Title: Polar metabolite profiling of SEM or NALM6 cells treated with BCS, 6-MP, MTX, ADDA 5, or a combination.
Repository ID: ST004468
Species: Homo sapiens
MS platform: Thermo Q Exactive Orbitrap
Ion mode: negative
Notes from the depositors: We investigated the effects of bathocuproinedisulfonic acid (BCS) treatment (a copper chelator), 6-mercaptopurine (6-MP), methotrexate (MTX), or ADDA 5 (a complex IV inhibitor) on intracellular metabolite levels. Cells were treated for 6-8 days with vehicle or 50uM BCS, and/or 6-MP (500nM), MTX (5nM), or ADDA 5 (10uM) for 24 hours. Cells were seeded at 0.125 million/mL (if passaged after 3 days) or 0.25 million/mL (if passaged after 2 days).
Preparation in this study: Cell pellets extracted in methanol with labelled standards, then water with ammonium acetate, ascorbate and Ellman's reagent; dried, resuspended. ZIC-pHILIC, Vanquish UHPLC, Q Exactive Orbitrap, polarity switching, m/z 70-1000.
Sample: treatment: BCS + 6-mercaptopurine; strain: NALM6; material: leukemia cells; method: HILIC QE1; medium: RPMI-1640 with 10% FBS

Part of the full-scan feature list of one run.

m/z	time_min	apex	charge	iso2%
177.997	2.88	1.1e6	-	-
399.943	2.88	9.7e5	1	-
267.063	2.88	9.2e5	-	-
242.177	2.88	8.9e5	-	-
127.004	2.88	8.1e5	-	-
84.009	2.88	8.1e5	-	-
409.083	2.88	7.6e5	1	-
225.052	2.88	7.5e5	-	-
369.094	2.88	7.1e5	-	-
221.057	2.88	5.4e5	-	-
371.111	2.88	5.3e5	-	-
354.030	2.88	5.1e5	-	-
99.020	2.88	4.5e5	-	-
426.908	2.90	2.1e6	-	-
490.882	2.90	1.9e6	1	24
462.901	2.90	4.9e5	-	-
255.233	2.93	2.6e6	-	-
370.036	2.93	1.4e6	-	-
181.015	2.93	1.2e6	-	-
139.964	2.93	9.9e5	-	-
291.950	2.93	7.3e5	-	-
448.920	2.93	7.2e5	-	-
368.966	2.93	6.5e5	-	-
223.073	2.93	6.3e5	-	-
416.057	2.93	6.3e5	-	-
197.003	2.93	6.2e5	-	-
244.946	2.93	5.6e5	-	-
321.002	2.93	5.5e5	-	-
293.953	2.93	4.6e5	-	-
370.930	2.93	4.6e5	-	-
236.105	2.93	4.6e5	-	-
367.971	2.95	4.8e6	1	-
442.933	2.95	2.2e6	-	-
430.929	2.95	1.9e6	1	-
353.049	2.95	1.5e6	-	-
302.967	2.95	1.0e6	-	-
383.951	2.95	9.3e5	-	-
384.944	2.95	9.2e5	-	-
379.007	2.95	8.9e5	-	-
414.920	2.95	8.0e5	-	-
308.960	2.95	5.7e5	-	-
422.997	2.95	5.6e5	-	-
278.013	2.95	4.4e5	-	-
154.981	2.96	6.2e6	-	-
167.989	2.96	5.9e6	1	16
185.969	2.96	5.7e6	-	-
155.993	2.96	5.6e6	-	-
822.911	2.96	5.5e6	1	19
153.007	2.96	5.1e6	-	-
378.989	2.96	5.0e6	1	-
291.957	2.96	4.8e6	-	-
152.971	2.96	4.7e6	-	-
156.959	2.96	4.3e6	-	-
155.967	2.96	4.0e6	-	-
155.976	2.96	3.8e6	-	-
211.073	2.96	3.7e6	1	-
112.987	2.96	3.6e6	-	-
154.015	2.96	3.6e6	-	-
200.956	2.96	3.4e6	-	-
854.884	2.96	3.3e6	-	-
150.986	2.96	3.2e6	-	-
135.030	2.96	2.9e6	-	-
261.966	2.96	2.6e6	-	-
183.078	2.96	2.3e6	-	-
151.964	2.96	2.2e6	-	-
80.965	2.96	2.1e6	-	-
141.955	2.96	2.0e6	-	-
111.009	2.96	2.0e6	-	-
468.018	2.96	1.9e6	-	-
153.992	2.96	1.8e6	-	-
164.018	2.96	1.8e6	-	-
170.010	2.96	1.6e6	-	-
201.982	2.96	1.6e6	-	-
277.962	2.96	1.6e6	-	-
217.977	2.96	1.4e6	-	-
123.986	2.96	1.4e6	-	-
199.948	2.96	1.4e6	-	-
233.972	2.96	1.3e6	-	-
156.966	2.96	1.3e6	-	-
161.036	2.96	1.3e6	-	-
382.974	2.96	1.2e6	-	-
192.030	2.96	1.1e6	-	-
184.062	2.96	1.1e6	-	-
136.994	2.96	1.1e6	-	-
256.047	2.96	9.9e5	-	-
137.007	2.96	9.4e5	-	-
163.077	2.96	9.4e5	-	-
185.987	2.96	9.3e5	-	-
276.981	2.96	9.2e5	-	-
166.051	2.96	9.0e5	-	-
99.009	2.96	9.0e5	-	-
198.986	2.96	8.7e5	-	-
151.994	2.96	8.5e5	-	-
152.055	2.96	8.3e5	-	-
187.948	2.96	8.2e5	-	-
106.736	2.96	7.8e5	-	-
155.963	2.96	7.8e5	-	-
291.008	2.96	7.6e5	-	-
120.999	2.96	7.4e5	-	-
105.022	2.96	7.4e5	-	-
137.978	2.96	7.0e5	-	-
126.020	2.96	6.8e5	-	-
230.995	2.96	6.3e5	-	-
119.976	2.96	6.1e5	-	-
143.958	2.96	6.0e5	-	-
383.966	2.96	6.0e5	-	-
183.041	2.96	5.9e5	-	-
335.947	2.96	5.7e5	-	-
200.002	2.96	5.1e5	-	-
227.068	2.96	5.0e5	-	-
376.062	2.96	4.9e5	-	-
232.964	2.96	4.6e5	-	-
251.068	2.96	4.5e5	-	-
460.960	2.96	4.5e5	-	-
596.084	2.96	4.3e5	-	-
366.980	2.99	6.4e6	1	11
193.008	2.99	4.9e6	-	-
135.986	2.99	3.4e6	-	-
113.960	2.99	3.0e6	-	-
152.047	2.99	2.1e6	-	-
151.981	2.99	2.1e6	-	-
154.985	2.99	2.1e6	-	-
170.995	2.99	1.9e6	-	-
92.014	2.99	1.7e6	-	-
95.014	2.99	1.6e6	-	-
340.014	2.99	1.6e6	-	-
231.051	2.99	1.5e6	-	-
229.954	2.99	1.1e6	-	-
171.988	2.99	9.8e5	-	-
116.964	2.99	9.4e5	-	-
110.025	2.99	9.4e5	-	-
256.066	2.99	8.8e5	-	-
139.994	2.99	6.9e5	-	-
162.002	2.99	6.8e5	-	-
134.007	2.99	5.5e5	-	-
153.990	2.99	4.8e5	-	-
490.954	3.01	2.0e6	-	-
258.978	3.07	2.4e6	-	-
395.000	3.07	2.3e6	-	-
275.987	3.07	1.6e6	-	-
287.997	3.07	8.5e5	-	-
226.009	3.07	8.2e5	-	-
367.006	3.07	8.1e5	-	-
335.947	3.07	5.5e5	-	-
308.960	3.07	5.0e5	-	-
307.009	3.07	4.9e5	-	-
372.958	3.09	7.2e5	-	-
263.955	3.09	6.2e5	-	-
241.974	3.09	6.1e5	-	-
288.046	3.09	5.7e5	-	-
625.950	3.11	6.3e6	1	13
382.948	3.11	5.1e6	-	-
410.961	3.11	3.7e6	1	15
321.985	3.11	3.5e6	-	-
366.980	3.11	3.4e6	-	-
378.988	3.11	3.1e6	-	-
492.933	3.11	2.8e6	1	-
436.046	3.11	2.5e6	-	-
333.043	3.11	2.5e6	1	-
277.975	3.11	2.4e6	-	-
277.996	3.11	2.3e6	-	-
261.966	3.11	2.3e6	-	-
228.979	3.11	2.2e6	-	-
277.962	3.11	1.9e6	-	-
277.944	3.11	1.9e6	-	-
416.948	3.11	1.9e6	-	-
398.956	3.11	1.6e6	-	-
460.961	3.11	1.5e6	-	-
256.975	3.11	1.4e6	-	-
335.017	3.11	1.1e6	-	-
278.984	3.11	1.0e6	-	-
364.992	3.11	8.5e5	-	-
380.987	3.11	6.4e5	-	-
231.954	3.11	6.4e5	-	-
673.917	3.11	5.6e5	-	-
228.013	3.12	6.1e6	-	-
217.987	3.12	5.8e6	-	-
172.023	3.12	5.1e6	-	-
230.982	3.12	4.9e6	-	-
244.973	3.12	4.5e6	-	-
301.011	3.12	2.4e6	-	-
261.975	3.12	2.2e6	-	-
214.987	3.12	2.2e6	-	-
261.959	3.12	2.2e6	-	-
290.980	3.12	2.1e6	-	-
228.997	3.12	1.7e6	-	-
236.969	3.12	1.4e6	-	-
225.997	3.12	1.3e6	-	-
319.969	3.12	7.5e5	-	-
413.084	3.12	6.8e5	-	-
243.991	3.12	6.2e5	-	-
242.005	3.12	6.1e5	-	-
351.012	3.12	5.5e5	-	-
263.972	3.12	4.2e5	-	-
643.942	3.22	6.6e5	-	-
627.946	3.22	6.2e5	-	-
277.996	3.23	6.3e6	-	-
394.931	3.23	5.5e6	-	-
321.985	3.23	5.4e6	-	-
274.985	3.23	4.7e6	-	-
